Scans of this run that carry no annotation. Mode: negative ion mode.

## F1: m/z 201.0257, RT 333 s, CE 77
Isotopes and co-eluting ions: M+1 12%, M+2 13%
59.0139=100; 157.0357=6; 201.0255=11

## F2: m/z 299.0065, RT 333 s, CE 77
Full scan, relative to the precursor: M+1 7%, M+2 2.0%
59.0139=89; 61.9885=6; 118.9665=4; 174.9926=36; 201.0259=3; 217.0032=100

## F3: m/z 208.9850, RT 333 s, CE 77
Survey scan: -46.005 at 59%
61.9884=52; 79.9574=37; 124.0074=100

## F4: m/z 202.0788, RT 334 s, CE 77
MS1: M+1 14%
59.0139=100; 159.0332=6; 174.9926=6

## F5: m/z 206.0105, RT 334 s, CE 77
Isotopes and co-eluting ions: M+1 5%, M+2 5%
79.9574=34; 124.0075=100

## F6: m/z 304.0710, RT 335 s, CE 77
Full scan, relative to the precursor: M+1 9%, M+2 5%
79.9574=37; 124.0075=100

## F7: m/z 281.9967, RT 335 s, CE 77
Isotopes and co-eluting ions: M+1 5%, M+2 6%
79.9574=37; 124.0074=100

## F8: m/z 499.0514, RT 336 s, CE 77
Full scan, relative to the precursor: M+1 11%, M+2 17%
79.9574=37; 124.0075=100; 249.0222=9

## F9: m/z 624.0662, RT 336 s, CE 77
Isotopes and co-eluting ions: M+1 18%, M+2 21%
79.9574=47; 124.0075=100; 249.0222=33

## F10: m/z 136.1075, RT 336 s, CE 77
66.0098=2; 79.9574=2; 80.9653=1; 108.0456=2; 109.9421=2; 118.9686=1; 136.1076=100

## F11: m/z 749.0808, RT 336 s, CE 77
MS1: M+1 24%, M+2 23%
79.9574=52; 124.0075=100; 249.0222=59

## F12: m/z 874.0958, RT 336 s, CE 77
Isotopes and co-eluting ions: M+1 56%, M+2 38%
124.0074=100; 249.0220=56; 499.0515=6

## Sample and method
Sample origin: Mus musculus
Instrument: Thermo orbitrap exploris 240
Study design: Differentiated mouse brown adipocytes, control (empty vector) and MBC knockout, were traced with 13C-labelled branched-chain amino acids (Leu, Ile, Val) to follow carbon flux. Cells were collected at 2, 6 and 24 h after switching to the tracer medium, with unlabeled control cells.
This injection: time: 2 h; material: differentiated brown adipocytes; treatment: 13C-labelled BCAA (Leu, Ile, Val) tracer; genotype: MBC knockout; Cell
Title: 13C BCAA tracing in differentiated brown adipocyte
